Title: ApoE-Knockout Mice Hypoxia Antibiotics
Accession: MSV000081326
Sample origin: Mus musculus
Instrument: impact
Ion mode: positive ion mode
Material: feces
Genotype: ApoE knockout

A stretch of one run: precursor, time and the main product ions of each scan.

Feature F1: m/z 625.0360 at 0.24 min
    mz:248.980 int:2
    mz:274.934 int:3
    mz:287.949 int:3
    mz:289.943 int:3
    mz:292.920 int:2
    mz:309.952 int:3
    mz:331.956 int:4
    mz:332.927 int:2
    mz:349.965 int:2
    mz:351.963 int:3
    mz:353.954 int:3
    mz:393.973 int:5
    mz:413.976 int:5
    mz:414.977 int:3
    mz:415.969 int:3
    mz:455.986 int:5
    mz:457.983 int:2
    mz:475.994 int:5
    mz:477.990 int:10
    mz:540.005 int:14
    mz:541.009 int:9
    mz:558.018 int:5
    mz:559.016 int:2
    mz:621.928 int:5
    mz:622.029 int:100
    mz:623.031 int:36

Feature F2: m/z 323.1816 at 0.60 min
    mz:84.042 int:13
    mz:84.081 int:14
    mz:102.056 int:12
    mz:108.043 int:10
    mz:110.073 int:11
    mz:113.066 int:9
    mz:117.059 int:12
    mz:118.042 int:11
    mz:120.079 int:23
    mz:122.062 int:11
    mz:127.086 int:100
    mz:130.082 int:9
    mz:132.077 int:22
    mz:136.075 int:19
    mz:137.077 int:10
    mz:146.057 int:11
    mz:147.113 int:15
    mz:148.038 int:15
    mz:150.053 int:36
    mz:154.040 int:9
    mz:156.074 int:12
    mz:164.074 int:11
    mz:170.058 int:10
    mz:176.072 int:17
    mz:177.074 int:17
    mz:178.083 int:9
    mz:194.098 int:10
    mz:209.089 int:9
    mz:210.091 int:9
    mz:216.066 int:10
    mz:217.104 int:11
    mz:219.075 int:11
    mz:235.109 int:11
    mz:264.130 int:20
    mz:280.166 int:16
    mz:307.154 int:9

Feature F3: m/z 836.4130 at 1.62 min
    mz:129.101 int:8
    mz:133.060 int:6
    mz:136.073 int:6
    mz:185.094 int:7
    mz:187.106 int:7
    mz:211.141 int:10
    mz:213.087 int:26
    mz:218.092 int:6
    mz:223.111 int:7
    mz:235.104 int:7
    mz:261.158 int:10
    mz:298.181 int:10
    mz:308.157 int:12
    mz:326.170 int:20
    mz:327.172 int:7
    mz:331.160 int:6
    mz:348.115 int:6
    mz:348.190 int:27
    mz:374.208 int:7
    mz:395.186 int:7
    mz:413.201 int:7
    mz:443.202 int:6
    mz:461.241 int:15
    mz:489.229 int:8
    mz:489.236 int:17
    mz:493.239 int:9
    mz:494.216 int:9
    mz:511.246 int:22
    mz:512.255 int:13
    mz:576.153 int:9
    mz:576.269 int:11
    mz:577.269 int:7
    mz:721.381 int:28
    mz:819.386 int:9
    mz:834.480 int:6
    mz:836.411 int:100

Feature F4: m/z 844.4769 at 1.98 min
    mz:86.094 int:8
    mz:120.080 int:11
    mz:147.110 int:9
    mz:173.126 int:9
    mz:200.139 int:7
    mz:201.123 int:25
    mz:215.141 int:8
    mz:226.082 int:10
    mz:229.119 int:28
    mz:242.150 int:7
    mz:243.109 int:7
    mz:243.134 int:9
    mz:244.093 int:19
    mz:244.124 int:7
    mz:260.195 int:7
    mz:265.119 int:12
    mz:329.179 int:7
    mz:357.173 int:10
    mz:357.214 int:8
    mz:358.160 int:27
    mz:373.202 int:7
    mz:373.284 int:10
    mz:378.201 int:7
    mz:385.176 int:7
    mz:472.203 int:38
    mz:473.203 int:7
    mz:487.326 int:12
    mz:498.244 int:7
    mz:540.272 int:9
    mz:557.291 int:12
    mz:585.288 int:23
    mz:586.290 int:8
    mz:631.349 int:9
    mz:653.350 int:9
    mz:842.352 int:8
    mz:844.477 int:100

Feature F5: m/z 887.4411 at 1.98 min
    mz:86.094 int:33
    mz:101.070 int:28
    mz:120.081 int:37
    mz:182.084 int:28
    mz:183.114 int:34
    mz:187.107 int:32
    mz:187.145 int:55
    mz:197.128 int:29
    mz:200.105 int:37
    mz:200.140 int:49
    mz:201.122 int:33
    mz:213.082 int:30
    mz:215.139 int:33
    mz:228.135 int:33
    mz:258.106 int:50
    mz:267.148 int:29
    mz:313.182 int:37
    mz:315.133 int:35
    mz:339.170 int:47
    mz:367.192 int:29
    mz:373.136 int:42
    mz:373.201 int:30
    mz:429.203 int:30
    mz:444.171 int:52
    mz:467.226 int:28
    mz:468.208 int:29
    mz:485.237 int:31
    mz:515.209 int:36
    mz:572.239 int:39
    mz:598.313 int:36
    mz:657.318 int:39
    mz:669.354 int:35
    mz:685.316 int:100
    mz:756.348 int:47
    mz:885.498 int:46
    mz:887.443 int:83

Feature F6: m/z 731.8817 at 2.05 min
    mz:120.080 int:97
    mz:129.102 int:11
    mz:197.128 int:12
    mz:198.125 int:10
    mz:199.108 int:10
    mz:215.140 int:24
    mz:217.081 int:9
    mz:217.133 int:12
    mz:226.117 int:26
    mz:227.102 int:14
    mz:243.134 int:14
    mz:244.129 int:10
    mz:245.129 int:9
    mz:249.123 int:10
    mz:267.149 int:100
    mz:268.153 int:24
    mz:277.118 int:28
    mz:295.144 int:82
    mz:296.146 int:14
    mz:326.171 int:13
    mz:328.151 int:9
    mz:340.185 int:12
    mz:355.198 int:20
    mz:357.212 int:40
    mz:360.155 int:12
    mz:424.186 int:63
    mz:425.187 int:20
    mz:452.216 int:11
    mz:456.247 int:12
    mz:469.241 int:28
    mz:470.243 int:12
    mz:471.254 int:9
    mz:490.265 int:13
    mz:537.270 int:10
    mz:570.290 int:16
    mz:638.320 int:12

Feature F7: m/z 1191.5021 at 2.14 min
    mz:156.077 int:7
    mz:213.080 int:7
    mz:327.195 int:8
    mz:337.250 int:11
    mz:450.214 int:7
    mz:454.292 int:7
    mz:462.198 int:9
    mz:462.267 int:100
    mz:463.197 int:6
    mz:463.269 int:35
    mz:464.262 int:10
    mz:468.299 int:9
    mz:480.274 int:53
    mz:481.282 int:16
    mz:482.276 int:9
    mz:498.288 int:47
    mz:499.280 int:10
    mz:516.296 int:8
    mz:517.302 int:8
    mz:521.188 int:6
    mz:568.236 int:6
    mz:601.218 int:7
    mz:606.288 int:6
    mz:656.329 int:9
    mz:892.479 int:8
    mz:913.434 int:6
    mz:969.411 int:7
    mz:986.006 int:6
    mz:995.553 int:8
    mz:1013.580 int:10
    mz:1014.587 int:7
    mz:1031.588 int:11
    mz:1032.596 int:9
    mz:1033.580 int:8
    mz:1112.560 int:9
    mz:1113.596 int:8

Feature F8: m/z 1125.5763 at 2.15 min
    mz:86.097 int:27
    mz:101.068 int:37
    mz:130.089 int:23
    mz:184.073 int:28
    mz:262.116 int:29
    mz:295.140 int:72
    mz:312.188 int:23
    mz:313.150 int:52
    mz:329.148 int:31
    mz:329.177 int:37
    mz:408.225 int:26
    mz:412.217 int:48
    mz:425.278 int:29
    mz:426.235 int:37
    mz:442.226 int:39
    mz:462.263 int:43
    mz:517.766 int:23
    mz:540.276 int:29
    mz:540.336 int:37
    mz:589.294 int:46
    mz:590.292 int:29
    mz:670.329 int:24
    mz:685.321 int:27
    mz:782.405 int:28
    mz:853.439 int:33
    mz:886.460 int:100
    mz:887.458 int:46
    mz:900.477 int:33
    mz:943.483 int:38
    mz:943.991 int:46
    mz:1000.513 int:34
    mz:1013.561 int:25
    mz:1033.530 int:50
    mz:1034.522 int:36
    mz:1046.492 int:26
    mz:1104.573 int:27

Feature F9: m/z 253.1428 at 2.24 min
    mz:91.052 int:15
    mz:119.050 int:13
    mz:121.027 int:9
    mz:128.061 int:9
    mz:131.047 int:10
    mz:133.027 int:8
    mz:137.023 int:50
    mz:138.023 int:8
    mz:145.027 int:13
    mz:147.049 int:6
    mz:147.114 int:8
    mz:149.024 int:13
    mz:152.061 int:15
    mz:153.069 int:20
    mz:157.065 int:12
    mz:171.079 int:12
    mz:172.083 int:6
    mz:181.064 int:42
    mz:182.072 int:11
    mz:183.106 int:7
    mz:184.053 int:10
    mz:185.061 int:9
    mz:197.059 int:14
    mz:199.075 int:100
    mz:200.078 int:10
    mz:209.057 int:8
    mz:210.090 int:6
    mz:211.099 int:15
    mz:213.054 int:5
    mz:224.110 int:6
    mz:225.112 int:8
    mz:227.071 int:50
    mz:237.054 int:23
    mz:238.117 int:6
    mz:239.129 int:49
    mz:240.132 int:6

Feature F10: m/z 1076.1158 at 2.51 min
    mz:169.132 int:31
    mz:177.058 int:10
    mz:193.166 int:10
    mz:197.129 int:28
    mz:268.166 int:29
    mz:272.155 int:13
    mz:296.205 int:12
    mz:318.171 int:9
    mz:358.138 int:10
    mz:366.141 int:12
    mz:383.153 int:13
    mz:383.192 int:14
    mz:399.226 int:14
    mz:414.187 int:13
    mz:420.771 int:9
    mz:467.257 int:10
    mz:514.203 int:12
    mz:514.286 int:100
    mz:515.288 int:34
    mz:516.295 int:9
    mz:530.313 int:11
    mz:541.337 int:17
    mz:565.812 int:9
    mz:571.309 int:13
    mz:576.286 int:11
    mz:584.323 int:11
    mz:586.214 int:13
    mz:595.381 int:10
    mz:613.359 int:12
    mz:655.367 int:9
    mz:713.380 int:12
    mz:741.400 int:11
    mz:812.472 int:11
    mz:867.409 int:11
    mz:901.502 int:11
    mz:906.418 int:10

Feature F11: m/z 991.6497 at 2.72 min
    mz:175.121 int:9
    mz:175.147 int:27
    mz:187.147 int:13
    mz:189.163 int:23
    mz:193.160 int:21
    mz:201.163 int:12
    mz:205.160 int:14
    mz:217.156 int:11
    mz:221.152 int:9
    mz:233.153 int:17
    mz:237.149 int:10
    mz:291.192 int:9
    mz:389.283 int:9
    mz:407.296 int:22
    mz:408.296 int:10
    mz:409.310 int:20
    mz:411.321 int:13
    mz:421.309 int:10
    mz:422.313 int:8
    mz:425.306 int:29
    mz:427.321 int:15
    mz:435.288 int:15
    mz:439.321 int:38
    mz:440.323 int:14
    mz:453.300 int:59
    mz:454.299 int:9
    mz:457.330 int:25
    mz:458.332 int:14
    mz:471.310 int:100
    mz:472.316 int:26
    mz:473.317 int:9
    mz:481.296 int:11
    mz:499.307 int:9
    mz:517.315 int:97
    mz:518.315 int:25
    mz:519.319 int:10

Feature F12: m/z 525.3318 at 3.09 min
    mz:137.101 int:4
    mz:149.130 int:2
    mz:165.094 int:3
    mz:166.086 int:29
    mz:167.090 int:3
    mz:184.075 int:2
    mz:217.160 int:13
    mz:218.163 int:5
    mz:235.167 int:16
    mz:277.199 int:2
    mz:291.168 int:2
    mz:327.185 int:3
    mz:328.193 int:5
    mz:344.184 int:4
    mz:382.236 int:5
    mz:400.248 int:100
    mz:401.249 int:22
    mz:402.250 int:3
    mz:523.319 int:2
